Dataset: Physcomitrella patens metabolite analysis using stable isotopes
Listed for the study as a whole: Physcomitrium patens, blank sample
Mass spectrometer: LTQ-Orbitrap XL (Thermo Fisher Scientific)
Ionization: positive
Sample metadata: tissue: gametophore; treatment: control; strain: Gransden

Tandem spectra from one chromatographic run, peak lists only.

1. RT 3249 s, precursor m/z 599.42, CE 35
mz,intensity
221.18,12
222.19,9
223.25,7
393.26,8
507.65,7
508.46,51
509.38,100
565.39,16
582.61,10
583.40,95

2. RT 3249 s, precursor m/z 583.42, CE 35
mz,intensity
209.19,7
221.15,26
375.26,19
403.19,9
425.42,7
491.38,78
527.39,9
547.40,10
564.72,9
565.46,100

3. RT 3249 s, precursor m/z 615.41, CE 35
mz,intensity
221.22,15
286.22,16
377.25,6
389.25,9
407.26,6
441.37,6
505.49,5
523.36,100
579.35,9
597.40,48

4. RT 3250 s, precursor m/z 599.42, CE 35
mz,intensity
209.27,6
221.16,18
377.31,5
391.13,8
441.29,7
507.37,100
508.44,24
563.41,6
581.36,38
582.38,11

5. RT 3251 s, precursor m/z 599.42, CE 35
mz,intensity
221.31,16
222.17,6
365.35,6
392.33,5
442.38,6
507.40,44
508.33,100
564.35,9
581.41,22
582.38,54

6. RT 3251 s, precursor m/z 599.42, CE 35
mz,intensity
209.32,6
221.22,10
222.19,9
223.27,6
393.34,7
508.32,33
509.35,82
545.48,6
565.44,13
583.33,100

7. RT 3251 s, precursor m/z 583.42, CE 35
mz,intensity
209.16,8
221.06,21
247.23,8
349.34,7
375.31,17
403.40,9
425.30,8
491.40,64
547.54,8
565.31,100

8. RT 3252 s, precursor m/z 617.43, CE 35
mz,intensity
221.16,23
222.27,10
286.34,11
287.25,12
523.28,10
524.41,67
525.33,19
581.44,9
598.37,47
599.38,100

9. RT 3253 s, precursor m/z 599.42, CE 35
mz,intensity
221.13,23
299.41,6
377.33,5
391.35,10
441.31,7
507.36,100
508.36,19
563.41,7
581.39,37
582.53,15

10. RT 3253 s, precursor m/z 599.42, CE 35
mz,intensity
221.17,26
222.13,13
392.35,11
442.33,9
507.49,60
508.36,100
520.28,8
564.43,16
581.48,25
582.41,71

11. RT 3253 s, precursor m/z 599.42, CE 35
mz,intensity
221.26,12
222.15,9
391.47,7
393.40,7
508.40,33
509.37,91
521.32,7
545.14,8
565.53,13
583.42,100

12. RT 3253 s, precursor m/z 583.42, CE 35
mz,intensity
221.21,23
247.09,8
375.41,12
403.38,8
491.34,63
509.49,8
527.27,9
547.41,9
564.86,9
565.50,100

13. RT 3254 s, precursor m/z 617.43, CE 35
mz,intensity
221.08,20
286.19,7
287.22,9
431.23,8
523.32,10
524.34,41
525.41,21
581.39,13
598.59,58
599.37,100

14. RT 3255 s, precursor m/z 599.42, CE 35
mz,intensity
221.13,28
299.24,8
365.42,6
391.32,10
441.33,8
507.33,100
508.33,20
563.47,9
581.34,41
582.38,17

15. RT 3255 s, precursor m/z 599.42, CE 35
mz,intensity
221.19,24
222.18,8
377.27,8
392.28,8
442.40,8
507.42,44
508.43,100
564.45,12
581.40,28
582.41,74

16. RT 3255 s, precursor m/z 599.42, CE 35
mz,intensity
221.23,13
222.19,11
223.17,8
366.38,6
393.43,8
508.49,37
509.37,72
545.42,8
565.50,15
583.42,100

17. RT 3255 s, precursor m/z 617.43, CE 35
mz,intensity
221.13,27
286.18,11
287.21,15
391.33,11
524.37,69
525.47,34
580.41,12
581.49,13
598.59,78
599.41,100

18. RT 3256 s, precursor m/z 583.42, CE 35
mz,intensity
221.24,27
357.45,11
375.37,17
403.38,9
425.36,16
491.36,83
509.49,11
527.37,9
547.43,12
565.36,100

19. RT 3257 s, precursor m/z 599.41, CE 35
mz,intensity
209.05,7
221.12,27
299.30,10
377.26,7
391.28,10
441.22,9
507.34,100
508.42,26
581.39,41
582.40,19

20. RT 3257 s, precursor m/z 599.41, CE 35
mz,intensity
221.10,28
222.24,9
365.35,9
391.49,10
507.38,76
508.32,100
563.34,10
564.51,13
581.34,58
582.42,70

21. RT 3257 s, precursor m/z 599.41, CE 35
mz,intensity
221.07,14
222.20,11
393.30,8
507.83,17
508.55,39
509.48,100
521.16,8
565.35,13
582.85,13
583.45,98

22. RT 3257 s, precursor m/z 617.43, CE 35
mz,intensity
221.17,20
286.18,14
287.30,14
431.23,10
523.59,12
524.40,57
525.33,23
581.40,11
598.54,53
599.39,100

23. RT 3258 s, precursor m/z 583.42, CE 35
mz,intensity
221.29,21
357.30,7
375.37,16
377.29,9
385.40,7
425.33,8
491.45,78
527.47,7
547.39,11
565.39,100

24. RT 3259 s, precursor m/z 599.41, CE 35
mz,intensity
221.13,19
299.32,6
365.31,6
391.42,6
441.32,7
507.34,100
508.44,26
563.38,7
581.36,36
582.47,17

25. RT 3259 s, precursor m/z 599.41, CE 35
mz,intensity
221.16,18
222.22,7
377.23,11
391.35,7
442.43,6
507.33,60
508.32,100
564.47,9
581.39,45
582.38,61

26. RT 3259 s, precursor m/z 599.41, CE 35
mz,intensity
221.20,9
222.25,8
378.43,6
393.47,6
507.42,7
508.50,37
509.45,74
565.41,16
582.87,7
583.50,100

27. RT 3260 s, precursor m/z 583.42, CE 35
mz,intensity
207.25,7
221.21,23
357.18,10
375.33,17
377.31,9
403.28,7
425.44,8
491.40,66
509.40,9
565.45,100

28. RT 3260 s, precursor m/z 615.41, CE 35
mz,intensity
221.22,16
285.24,5
286.20,16
312.36,6
377.24,9
389.45,7
459.39,6
523.34,100
579.36,9
597.38,45

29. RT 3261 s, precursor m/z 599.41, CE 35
mz,intensity
221.14,16
222.24,6
378.32,6
442.29,7
507.34,48
508.33,100
563.53,6
564.55,11
581.38,22
582.42,57

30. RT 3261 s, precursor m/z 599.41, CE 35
mz,intensity
221.12,10
222.17,12
442.23,6
443.32,7
508.31,52
509.36,100
521.37,7
565.47,12
582.49,14
583.50,71

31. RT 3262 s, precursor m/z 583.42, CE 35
mz,intensity
209.26,7
221.15,30
375.41,12
377.34,7
403.29,8
425.44,9
491.35,67
509.44,9
547.45,9
565.39,100

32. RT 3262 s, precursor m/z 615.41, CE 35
mz,intensity
221.21,13
233.17,5
286.16,17
377.29,9
389.36,7
407.30,5
441.38,5
523.34,100
579.31,5
597.42,36

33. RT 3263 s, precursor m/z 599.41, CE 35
mz,intensity
209.07,5
221.10,16
281.29,5
364.35,5
441.45,6
507.34,100
508.38,22
563.41,7
581.37,36
582.36,12

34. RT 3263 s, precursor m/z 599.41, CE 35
mz,intensity
221.14,14
222.10,5
365.33,7
377.47,5
442.34,5
507.40,46
508.33,100
564.50,11
581.45,31
582.39,59

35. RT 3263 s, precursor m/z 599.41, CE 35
mz,intensity
221.11,12
222.18,8
392.31,7
443.38,7
507.43,7
508.33,39
509.37,100
565.40,13
582.73,22
583.46,64

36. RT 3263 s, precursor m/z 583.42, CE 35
mz,intensity
221.29,21
247.22,9
375.33,15
377.21,10
379.33,7
491.36,63
509.32,7
527.38,8
547.49,15
565.38,100

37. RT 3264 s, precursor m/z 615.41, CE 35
mz,intensity
221.27,16
233.13,6
285.18,6
286.25,20
377.28,8
389.34,8
505.30,5
523.32,100
579.42,6
597.47,39

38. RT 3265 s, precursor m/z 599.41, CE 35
mz,intensity
221.15,17
299.20,5
377.26,6
391.35,6
441.29,7
507.34,100
508.45,25
563.46,6
581.39,32
582.43,14

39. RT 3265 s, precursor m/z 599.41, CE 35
mz,intensity
221.17,18
365.27,6
377.32,6
378.33,6
441.31,7
507.38,57
508.40,100
564.49,11
581.39,35
582.46,58

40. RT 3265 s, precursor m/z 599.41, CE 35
mz,intensity
221.16,8
222.10,6
223.13,4
378.28,6
379.40,5
507.61,8
508.48,37
509.37,77
565.44,16
583.38,100

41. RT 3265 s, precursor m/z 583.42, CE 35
mz,intensity
221.23,17
375.33,14
377.35,10
403.37,9
425.57,7
491.47,52
509.36,8
527.37,8
547.46,12
565.41,100

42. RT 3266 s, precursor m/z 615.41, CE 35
mz,intensity
221.07,13
233.21,5
286.23,23
377.30,8
389.42,5
459.26,6
505.36,5
523.29,100
579.44,7
597.34,36

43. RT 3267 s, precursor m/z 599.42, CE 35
mz,intensity
221.20,14
377.27,5
391.29,5
415.37,5
441.32,7
507.33,100
508.40,22
563.44,6
581.35,31
582.49,12

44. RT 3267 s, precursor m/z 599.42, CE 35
mz,intensity
221.16,17
222.12,6
364.27,6
378.30,6
442.42,6
507.39,55
508.33,100
564.43,11
581.33,34
582.46,65

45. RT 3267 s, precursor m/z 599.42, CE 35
mz,intensity
221.19,7
222.16,7
223.20,5
378.27,5
393.40,5
443.33,5
508.27,35
509.41,82
565.52,11
583.34,100

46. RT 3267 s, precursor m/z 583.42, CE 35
mz,intensity
221.30,18
247.31,9
357.41,8
375.29,16
377.28,10
491.39,70
509.39,9
547.51,11
564.82,11
565.42,100

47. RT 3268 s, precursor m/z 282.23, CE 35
mz,intensity
134.08,100
170.17,6
210.13,16
211.13,37
282.21,4

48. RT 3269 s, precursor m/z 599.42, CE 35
mz,intensity
221.10,16
364.32,5
377.17,5
391.38,5
441.36,8
507.38,100
508.31,15
563.35,7
581.38,35
582.35,13

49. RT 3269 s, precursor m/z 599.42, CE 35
mz,intensity
221.18,17
222.27,7
365.40,7
441.44,7
442.35,8
507.34,55
508.37,100
564.37,11
581.45,43
582.41,59

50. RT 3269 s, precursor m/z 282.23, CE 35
mz,intensity
134.08,100
170.14,7
210.15,15
211.22,35
282.28,5

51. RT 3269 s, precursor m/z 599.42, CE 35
mz,intensity
221.19,8
222.21,8
365.36,6
378.32,6
443.40,6
508.45,48
509.38,78
545.39,5
565.30,17
583.33,100

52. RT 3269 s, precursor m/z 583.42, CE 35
mz,intensity
221.31,14
261.12,7
375.24,14
377.33,9
385.41,7
403.39,7
443.40,6
491.41,43
547.35,7
565.41,100

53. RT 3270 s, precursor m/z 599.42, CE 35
mz,intensity
221.15,16
281.25,5
299.18,5
364.34,5
441.23,8
507.37,100
508.38,23
563.42,6
581.43,32
582.47,13

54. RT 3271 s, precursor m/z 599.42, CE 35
mz,intensity
221.15,15
365.25,7
378.32,6
441.28,7
442.40,8
507.42,55
508.40,100
564.41,12
581.39,38
582.38,66

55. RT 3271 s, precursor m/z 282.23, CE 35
mz,intensity
134.05,100
170.06,6
210.14,15
211.12,35
282.33,5

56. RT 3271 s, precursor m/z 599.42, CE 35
mz,intensity
221.13,10
222.17,8
287.29,7
378.28,9
443.33,6
507.64,10
508.49,50
509.39,93
565.42,18
583.33,100

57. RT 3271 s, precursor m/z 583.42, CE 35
mz,intensity
221.12,17
375.36,13
377.18,8
403.31,8
415.38,8
491.41,39
509.34,7
525.34,8
547.42,11
565.34,100

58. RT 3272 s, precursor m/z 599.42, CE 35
mz,intensity
221.12,18
299.28,5
365.33,5
377.25,7
441.26,10
507.34,100
508.45,27
563.42,7
581.37,37
582.51,15

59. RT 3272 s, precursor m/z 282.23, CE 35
mz,intensity
134.07,100
170.11,6
210.17,15
211.10,35
282.29,5

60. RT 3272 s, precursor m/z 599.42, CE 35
mz,intensity
221.07,22
222.14,11
377.31,10
441.44,8
507.49,69
508.37,100
563.37,8
564.44,14
581.54,53
582.44,69

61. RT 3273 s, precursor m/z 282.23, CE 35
mz,intensity
134.12,100
135.10,79
170.06,6
171.11,7
210.23,10
211.17,36
212.12,45

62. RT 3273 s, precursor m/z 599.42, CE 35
mz,intensity
210.15,7
221.07,17
222.23,11
392.35,8
508.35,47
509.39,100
521.36,9
565.45,15
582.33,16
583.40,89

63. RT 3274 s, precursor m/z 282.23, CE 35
mz,intensity
134.12,100
135.10,8
170.07,6
210.24,14
211.15,29
212.18,5
282.29,10

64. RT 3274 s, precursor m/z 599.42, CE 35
mz,intensity
209.18,4
221.15,14
281.31,5
364.30,4
377.29,5
391.36,5
441.43,7
507.37,100
563.42,8
581.38,37

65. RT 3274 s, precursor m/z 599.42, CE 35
mz,intensity
221.14,17
365.25,6
442.36,8
507.36,53
508.32,100
520.26,9
563.49,6
564.42,9
581.38,31
582.39,63

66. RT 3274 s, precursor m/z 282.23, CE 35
mz,intensity
134.09,100
135.11,76
170.11,5
171.08,6
210.27,9
211.16,33
212.11,44

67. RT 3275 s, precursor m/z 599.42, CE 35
mz,intensity
221.15,10
222.17,6
353.35,6
442.41,7
443.42,8
508.33,30
509.44,67
527.41,5
565.45,11
583.39,100

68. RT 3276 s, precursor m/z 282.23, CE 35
mz,intensity
134.08,100
135.09,9
170.18,6
210.14,15
211.15,33
212.27,4
282.29,9

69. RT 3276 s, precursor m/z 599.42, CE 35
mz,intensity
209.13,5
221.21,17
299.15,5
377.31,5
391.45,6
441.39,7
493.40,5
507.44,100
563.41,10
581.45,48

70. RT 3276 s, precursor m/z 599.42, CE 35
mz,intensity
221.21,23
377.32,8
391.24,8
507.36,66
508.35,100
520.38,8
563.41,11
564.42,16
581.41,49
582.51,77

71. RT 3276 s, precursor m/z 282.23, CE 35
mz,intensity
134.08,100
135.12,82
170.19,4
171.13,6
210.18,9
211.16,36
212.14,49

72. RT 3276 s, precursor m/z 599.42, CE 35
mz,intensity
221.25,13
222.20,10
379.26,7
393.33,6
443.33,7
508.47,46
509.45,81
565.32,22
582.75,9
583.44,100

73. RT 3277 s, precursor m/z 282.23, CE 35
mz,intensity
134.12,100
135.10,10
170.04,5
210.15,15
211.14,33
212.14,5
282.27,9

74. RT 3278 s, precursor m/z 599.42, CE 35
mz,intensity
221.13,21
281.30,5
299.13,6
365.28,5
377.36,6
391.31,6
441.27,7
507.33,100
563.40,8
581.36,52

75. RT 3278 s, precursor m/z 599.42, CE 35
mz,intensity
221.21,32
365.31,12
377.27,11
391.36,12
507.34,85
508.38,100
563.40,18
564.38,14
581.42,85
582.41,94

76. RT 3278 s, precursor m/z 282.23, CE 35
mz,intensity
134.08,100
135.09,77
170.07,6
171.17,6
210.19,8
211.19,34
212.14,42

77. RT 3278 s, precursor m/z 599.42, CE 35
mz,intensity
221.18,14
222.19,16
392.27,6
442.02,6
507.64,7
508.45,35
509.43,74
527.44,6
565.47,17
583.31,100

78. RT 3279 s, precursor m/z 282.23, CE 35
mz,intensity
134.07,100
135.18,8
170.19,6
210.19,16
211.19,35
212.24,4
282.26,10

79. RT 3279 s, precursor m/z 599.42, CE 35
mz,intensity
221.16,19
281.29,6
299.26,5
377.29,6
391.19,8
441.32,8
489.34,6
507.37,100
563.46,10
581.49,47

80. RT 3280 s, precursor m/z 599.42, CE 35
mz,intensity
221.13,29
377.24,12
391.34,13
441.31,12
507.32,79
508.37,100
563.39,9
564.48,14
581.41,72
582.48,71

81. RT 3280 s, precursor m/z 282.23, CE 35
mz,intensity
134.08,100
135.09,79
170.21,5
171.10,8
210.28,10
211.16,36
212.09,47

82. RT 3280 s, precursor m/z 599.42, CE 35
mz,intensity
221.30,11
222.23,11
223.39,6
352.24,7
443.29,7
508.34,39
509.43,75
521.39,12
565.48,12
583.36,100

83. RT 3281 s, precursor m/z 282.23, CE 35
mz,intensity
134.06,100
135.05,8
170.08,6
210.18,13
211.15,34
212.22,6
282.26,10

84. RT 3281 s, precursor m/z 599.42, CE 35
mz,intensity
209.11,6
221.16,25
281.22,8
364.26,5
377.38,7
391.26,9
489.33,6
507.37,100
563.39,13
581.53,54

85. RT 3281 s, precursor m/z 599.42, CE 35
mz,intensity
221.16,31
365.28,11
377.28,11
391.33,13
507.35,76
508.35,100
563.33,12
564.39,17
581.42,70
582.50,78

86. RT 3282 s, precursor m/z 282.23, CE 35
mz,intensity
134.13,100
135.10,75
170.03,4
171.14,7
210.18,6
211.17,39
212.21,43

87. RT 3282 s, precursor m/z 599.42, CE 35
mz,intensity
221.31,9
222.11,11
378.33,7
393.31,7
507.73,6
508.47,36
509.45,58
565.39,13
582.52,14
583.44,100

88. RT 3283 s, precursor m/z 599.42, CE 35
mz,intensity
221.14,28
281.10,8
377.32,10
391.21,11
441.54,9
507.36,100
508.38,21
563.31,14
581.43,53
582.45,20

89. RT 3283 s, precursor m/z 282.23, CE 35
mz,intensity
134.05,100
170.18,7
210.10,16
211.11,38
282.31,5

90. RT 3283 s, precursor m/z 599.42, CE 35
mz,intensity
221.17,22
222.23,9
299.23,8
378.36,9
391.37,11
507.37,45
508.33,91
564.39,16
581.40,36
582.41,100

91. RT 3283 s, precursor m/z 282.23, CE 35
mz,intensity
134.07,100
135.12,78
170.07,5
171.25,5
210.34,7
211.28,36
212.13,44

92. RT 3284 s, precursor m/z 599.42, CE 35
mz,intensity
221.07,14
222.25,8
223.29,5
366.31,6
393.36,6
508.48,33
509.37,54
545.41,5
565.45,19
583.36,100

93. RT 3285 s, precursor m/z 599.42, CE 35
mz,intensity
221.18,31
299.27,12
377.26,13
391.28,11
441.35,10
507.36,100
508.34,19
563.41,13
581.34,62
582.48,22

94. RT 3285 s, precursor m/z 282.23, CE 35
mz,intensity
134.08,100
170.18,6
210.15,16
211.12,38
282.25,5

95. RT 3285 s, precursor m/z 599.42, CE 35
mz,intensity
221.20,34
222.25,9
377.32,12
391.31,12
507.41,69
508.32,97
563.36,12
564.41,19
581.42,67
582.38,100

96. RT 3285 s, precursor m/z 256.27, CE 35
mz,intensity
88.03,100
102.13,96
116.04,46
130.17,23
144.23,17
158.24,16
172.28,14
186.25,14
214.25,11
256.41,35

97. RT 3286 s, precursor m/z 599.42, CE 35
mz,intensity
221.16,9
222.21,9
393.31,8
443.42,8
508.30,26
509.44,59
543.49,8
565.39,21
582.84,17
583.54,100

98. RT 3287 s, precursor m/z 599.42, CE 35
mz,intensity
221.06,33
365.35,9
377.16,12
391.30,12
431.35,8
507.35,100
508.42,27
563.42,12
581.39,66
582.44,20

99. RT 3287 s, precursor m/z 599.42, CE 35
mz,intensity
221.13,29
222.21,11
365.31,11
391.29,13
490.44,10
507.34,51
508.31,95
564.36,16
581.39,46
582.42,100

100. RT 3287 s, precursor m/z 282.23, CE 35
mz,intensity
134.04,100
135.12,3
170.20,6
210.16,17
211.13,39
282.34,4
